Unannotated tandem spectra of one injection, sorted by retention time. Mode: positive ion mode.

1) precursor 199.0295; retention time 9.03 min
up to 10%:
78.9972; 130.0079; 148.0186
10 to 30%:
97.0077
30 to 70%:
106.9920; 158.0030; 176.0135
over 70%:
125.0025

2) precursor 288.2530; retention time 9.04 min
up to 10%:
86.0602; 88.0760; 99.0443; 106.0864; 150.0267; 210.2222; 265.1017; 270.2426; 270.2770
10 to 30%:
102.0550
30 to 70%:
116.0707
over 70%:
288.2533

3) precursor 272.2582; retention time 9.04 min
up to 10%:
86.0602; 104.0708; 231.1358
10 to 30%:
100.0758
30 to 70%:
272.2585
over 70%:
254.2479

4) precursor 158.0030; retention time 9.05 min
up to 10%:
78.9972; 120.0236; 130.0078; 148.0185
30 to 70%:
97.0076; 106.9919
over 70%:
125.0025

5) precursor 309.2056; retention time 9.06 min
up to 10%:
81.0701; 91.0547; 97.0650; 105.0702; 107.0859; 109.0652; 137.0961; 153.0912; 161.0962; 175.1123; 185.1333; 215.1437; 227.1469; 273.1858; 291.1969
10 to 30%:
83.0859; 93.0702; 95.0857; 109.1014; 113.0600; 119.0858; 125.0964; 133.1014; 139.1120; 145.1016; 147.1170; 159.1174; 163.1121; 187.1488; 233.1535; 286.0954; 309.2063
30 to 70%:
111.0807; 121.1012; 251.1643
over 70%:
123.0806

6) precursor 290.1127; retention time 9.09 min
up to 10%:
81.0700; 88.0759; 105.0336; 106.9919; 119.0857; 122.0814; 125.0028; 157.1011; 187.0354; 202.9625; 225.9155; 238.9557; 249.0871; 272.1693
10 to 30%:
161.0963; 179.0666; 248.9404; 266.9503
30 to 70%:
242.2486; 285.0883; 290.1144
over 70%:
267.0985

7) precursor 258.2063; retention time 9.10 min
up to 10%:
81.0701; 83.0857; 93.0700; 95.0856; 97.0649; 97.1012; 107.0856; 109.1013; 111.0805; 121.1012; 131.0856; 135.1169; 173.1326; 191.1431; 198.1853; 208.1697; 258.2062
10 to 30%:
163.1483; 180.1748; 181.1588
over 70%:
226.1804

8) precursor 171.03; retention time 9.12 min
up to 10%:
78.9973; 89.0711; 102.0130
30 to 70%:
120.0237; 130.0080
over 70%:
97.0077; 148.0186

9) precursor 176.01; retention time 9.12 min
up to 10%:
78.9973; 130.0080; 138.0342
10 to 30%:
97.0077; 148.0186; 158.0031; 166.0292; 176.0136
30 to 70%:
106.9920
over 70%:
125.0026

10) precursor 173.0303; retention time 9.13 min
up to 10%:
97.0076; 104.0084; 145.0353; 173.0301
10 to 30%:
99.0032; 132.0035
30 to 70%:
122.0192
over 70%:
150.0142

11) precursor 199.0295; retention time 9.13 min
up to 10%:
78.9972; 130.0080; 148.0186
10 to 30%:
97.0077; 176.0135
30 to 70%:
106.9920; 158.0031
over 70%:
125.0026

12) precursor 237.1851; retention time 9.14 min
up to 10%:
79.0546; 91.0545; 97.1012; 123.0805; 123.1170
10 to 30%:
81.0702; 93.0700; 95.0856; 105.0700; 109.0650; 109.1012; 119.0857; 121.0650; 121.1014; 131.0858; 133.1012; 145.1014; 149.0964; 149.1328; 161.1327; 163.1119; 175.1482; 177.1278; 177.1644; 219.1396; 237.1849
30 to 70%:
95.0493; 107.0857; 113.0599; 135.0806; 135.1169; 159.1170; 201.1639; 205.1227; 219.1746
over 70%:
153.0913

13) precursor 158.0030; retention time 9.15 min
up to 10%:
78.9972; 120.0236; 130.0078; 148.0185
30 to 70%:
97.0076; 106.9919
over 70%:
125.0025

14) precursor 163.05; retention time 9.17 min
up to 10%:
97.0078; 138.0343; 139.9857
10 to 30%:
122.0194
30 to 70%:
163.0461
over 70%:
140.0299

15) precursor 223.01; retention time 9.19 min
up to 10%:
178.9714; 194.9914
10 to 30%:
177.0548
30 to 70%:
176.9808; 199.9967
over 70%:
149.0236

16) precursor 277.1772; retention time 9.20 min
up to 10%:
102.9703; 203.0697; 205.0867; 235.9629
10 to 30%:
84.9599
30 to 70%:
212.9465; 230.9571; 277.1772
over 70%:
149.0236

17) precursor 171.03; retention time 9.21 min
up to 10%:
78.9973; 88.9527; 89.0711; 102.0130
30 to 70%:
120.0237; 130.0081
over 70%:
97.0077; 148.0186

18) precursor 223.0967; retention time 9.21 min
up to 10%:
178.9713; 194.9914
10 to 30%:
177.0547; 199.9967
30 to 70%:
176.9808
over 70%:
149.0235

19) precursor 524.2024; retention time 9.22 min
up to 10%:
228.1748; 242.1905; 256.2059; 270.2218; 338.2838; 382.2748; 396.2893
10 to 30%:
214.1594; 229.1828
over 70%:
524.2025

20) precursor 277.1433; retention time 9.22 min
up to 10%:
102.9704; 120.9810; 121.1010; 133.1012; 159.1170; 161.0960; 179.1068; 194.9361; 213.0698; 235.1694; 235.9635; 248.9673; 253.9732; 263.1071
30 to 70%:
84.9599
over 70%:
149.0236; 212.9465; 230.9572

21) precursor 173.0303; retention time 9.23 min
up to 10%:
97.0076; 145.0353; 173.0301
10 to 30%:
99.0032; 132.0035
30 to 70%:
122.0192
over 70%:
150.0142

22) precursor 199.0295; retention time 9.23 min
up to 10%:
78.9972; 130.0079; 148.0185
10 to 30%:
97.0077
30 to 70%:
106.9920; 158.0030; 176.0135
over 70%:
125.0026

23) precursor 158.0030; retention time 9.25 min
up to 10%:
78.9972; 120.0236; 130.0078; 148.0185
30 to 70%:
97.0076; 106.9919
over 70%:
125.0025

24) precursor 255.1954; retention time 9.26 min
up to 10%:
81.0701; 85.0650; 99.0806; 113.0961; 119.0856; 123.0805; 125.0963; 133.1013; 141.0911; 149.1327; 151.1481; 159.1172; 190.9687; 209.1174
10 to 30%:
83.0857; 95.0856; 111.0806; 113.0598; 123.1169; 135.1169; 137.0962; 151.1119; 161.1327; 163.1483; 175.1483; 177.1277; 177.1639; 179.1432; 201.1640
30 to 70%:
107.0856; 109.1013; 121.1013; 208.9795; 219.1747
over 70%:
191.1796; 237.1851

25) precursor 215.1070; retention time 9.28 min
up to 10%:
105.0700; 129.0699; 131.0856; 141.0698; 143.0859; 144.0931; 145.1013; 149.9405; 156.0936; 179.0857; 182.0729; 200.0830
10 to 30%:
154.0778; 173.0964; 197.0963
30 to 70%:
159.0808; 159.1171; 169.1014; 172.0885
over 70%:
187.1120; 215.1071

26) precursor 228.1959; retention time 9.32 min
up to 10%:
79.0544; 85.0649; 91.0542; 97.0648; 99.0805; 105.0699; 107.0855; 111.1168; 115.0754; 121.1012; 123.0804; 123.1168; 125.0961; 129.0910; 135.1168; 137.0961; 141.0910; 149.1326; 151.1119; 210.1853; 211.1693
10 to 30%:
93.0699; 97.1012; 111.0804; 119.0856; 133.1012; 147.1168; 151.1482; 193.1588; 228.1960
30 to 70%:
81.0700; 83.0857; 109.1012
over 70%:
95.0855; 175.1482

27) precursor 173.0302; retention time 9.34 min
up to 10%:
97.0077; 145.0353; 173.0302
10 to 30%:
99.0033; 132.0036
30 to 70%:
122.0192
over 70%:
150.0142

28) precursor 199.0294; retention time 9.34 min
up to 10%:
78.9972; 130.0080; 148.0186
10 to 30%:
97.0077; 176.0136
30 to 70%:
106.9920; 158.0031
over 70%:
125.0026

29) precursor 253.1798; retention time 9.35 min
up to 10%:
97.0648; 98.9843; 109.1013; 121.0649; 123.1169; 137.0962; 137.1326; 151.0755; 159.1170; 165.0912; 165.1275; 173.1327; 175.1130; 199.1483; 253.1798
10 to 30%:
81.0701; 95.0856; 105.0700; 119.0856; 121.1012; 133.1013; 147.1169; 149.1326; 177.1276; 179.1068; 193.1588; 195.1381; 207.1745; 217.1591
30 to 70%:
93.0700; 107.0856; 135.1169; 175.1483; 189.1639; 235.1694
over 70%:
139.0754

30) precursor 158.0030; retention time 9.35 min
up to 10%:
78.9973; 120.0237; 130.0079; 148.0186
30 to 70%:
97.0077; 106.9920
over 70%:
125.0026

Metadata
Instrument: Q-Exactive
This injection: material: culture dissolved organic matter; run type: medium control; extract: filtered (DOM)
Dataset: Pseudonitzschia Metabolomes
Tags: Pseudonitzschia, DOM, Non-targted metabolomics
